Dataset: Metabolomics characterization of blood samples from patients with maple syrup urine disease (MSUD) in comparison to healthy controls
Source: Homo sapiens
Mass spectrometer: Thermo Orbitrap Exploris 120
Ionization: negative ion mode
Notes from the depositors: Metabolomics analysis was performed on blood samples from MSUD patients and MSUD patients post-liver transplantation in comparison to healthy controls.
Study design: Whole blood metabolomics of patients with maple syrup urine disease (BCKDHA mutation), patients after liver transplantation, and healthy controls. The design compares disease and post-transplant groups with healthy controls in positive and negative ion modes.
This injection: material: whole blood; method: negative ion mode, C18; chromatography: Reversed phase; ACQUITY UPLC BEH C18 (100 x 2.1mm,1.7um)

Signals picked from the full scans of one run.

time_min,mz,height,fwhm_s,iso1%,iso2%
2.51,91.0182,6.1e5,2,-,-
2.52,235.9258,5.5e5,66,-,-
2.52,130.9826,7.3e5,2,-,-
2.53,80.9738,1.1e6,2,-,-
2.53,102.9557,1.2e6,15,-,-
2.56,293.1142,3.6e5,9,-,-
2.56,122.8931,7.1e5,21,-,-
2.59,174.9554,1.6e6,69,-,-
2.59,207.9307,9.1e5,67,-,-
2.61,148.9489,2.9e6,8,-,-
2.61,223.8484,4.6e5,42,-,-
2.62,80.9738,1.1e6,5,-,-
2.62,258.1458,3.1e5,11,-,-
2.63,102.9557,1.1e6,2,-,-
2.63,221.8513,4.7e5,41,-,-
2.64,96.9685,2.9e6,3,-,-
2.64,91.0180,6.1e5,2,-,-
2.67,128.0343,1.3e6,9,-,-
2.68,90.9858,5.0e5,3,-,-
2.69,96.9685,2.9e6,2,-,-
2.69,201.1239,4.8e5,9,-,-
2.69,90.9864,6.7e5,8,-,-
2.70,148.9489,3.3e6,6,-,-
2.70,102.9558,1.3e6,7,-,-
2.70,91.0186,6.6e5,3,-,-
2.71,80.9738,1.1e6,7,-,-
2.71,89.0078,5.9e5,11,-,-
2.72,96.9685,2.7e6,1,-,-
2.72,631.0783,3.1e5,4,43,-
2.73,642.0912,4.4e5,6,-,-
2.73,478.0565,3.2e5,3,-,-
2.73,96.9685,2.6e6,1,-,-
2.73,486.0542,3.2e5,4,-,-
2.73,187.1082,1.7e6,9,-,-
2.74,497.5677,3.4e5,5,-,-
2.74,630.5772,5.9e5,4,-,-
2.75,642.5855,4.9e5,4,18,-
2.76,96.9685,2.7e6,2,-,-
2.76,489.5704,3.8e5,4,-,-
2.76,662.0944,3.7e5,4,52,-
2.76,130.0864,2.0e6,4,-,-
2.77,509.5731,4.1e5,3,-,-
2.77,90.9873,5.9e5,4,-,-
2.78,102.9557,1.2e6,2,-,-
2.78,654.0971,4.9e5,4,57,-
2.78,501.5761,4.3e5,4,37,-
2.79,426.5599,4.6e5,3,29,-
2.79,438.0732,4.4e5,3,35,-
2.79,579.0802,5.4e5,4,-,-
2.80,879.4102,4.2e5,2,65,-
2.80,193.9261,3.4e5,60,-,-
2.80,650.5811,3.2e5,4,-,-
2.80,173.9255,3.1e5,52,-,-
2.80,316.1511,5.9e5,6,-,-
2.80,128.0343,1.2e6,12,-,-
2.80,590.5939,5.3e5,2,-,-
2.80,374.1564,4.5e5,5,21,-
2.81,231.1347,4.5e5,7,-,-
2.81,197.9018,4.4e5,71,-,-
2.81,878.9088,4.0e5,3,67,-
2.81,221.0927,2.9e6,5,-,-
2.81,579.5737,3.1e5,3,-,-
2.82,130.0864,2.4e6,4,-,-
2.82,357.0888,2.7e6,6,14,4
2.82,222.0960,4.2e5,5,-,-
2.83,254.0799,4.8e5,5,-,-
2.83,130.9827,9.4e5,19,-,-
2.83,164.9265,6.8e5,87,-,-
2.83,113.0346,3.2e5,7,-,-
2.83,227.1034,2.5e6,7,13,-
2.83,130.0864,2.4e6,1,-,-
2.83,96.9685,2.4e6,2,-,-
2.83,146.0814,4.2e5,4,-,-
2.83,276.0618,3.5e5,6,-,-
2.84,676.2687,3.2e5,4,-,-
2.84,183.1132,3.0e5,7,-,-
2.85,313.0890,4.1e5,6,22,-
2.85,130.0864,2.3e6,1,-,-
2.85,267.0961,8.9e5,7,-,-
2.85,303.0602,3.2e5,7,-,-
2.87,102.9557,1.2e6,6,-,-
2.88,91.0181,6.6e5,2,-,-
2.88,91.0044,5.9e5,1,-,-
2.88,89.0384,5.4e5,2,-,-
2.88,219.8450,4.4e5,64,-,-
2.89,259.1298,1.2e6,6,15,-
2.90,96.9685,2.3e6,4,-,-
2.90,273.1092,1.7e6,6,-,-
2.91,130.9826,8.5e5,2,-,-
2.91,80.9738,1.3e6,9,-,-
2.91,422.1598,4.1e5,7,-,-
2.92,346.1617,3.3e5,4,-,-
2.92,102.9557,1.3e6,3,-,-
2.92,130.9827,9.1e5,2,-,-
2.93,790.3116,3.9e5,2,43,-
2.93,96.9685,2.3e6,4,-,-
2.93,102.9557,1.4e6,2,-,-
2.93,392.1572,4.8e5,3,21,-
2.93,450.1627,3.2e5,4,31,-
2.95,189.8700,4.0e5,61,-,-
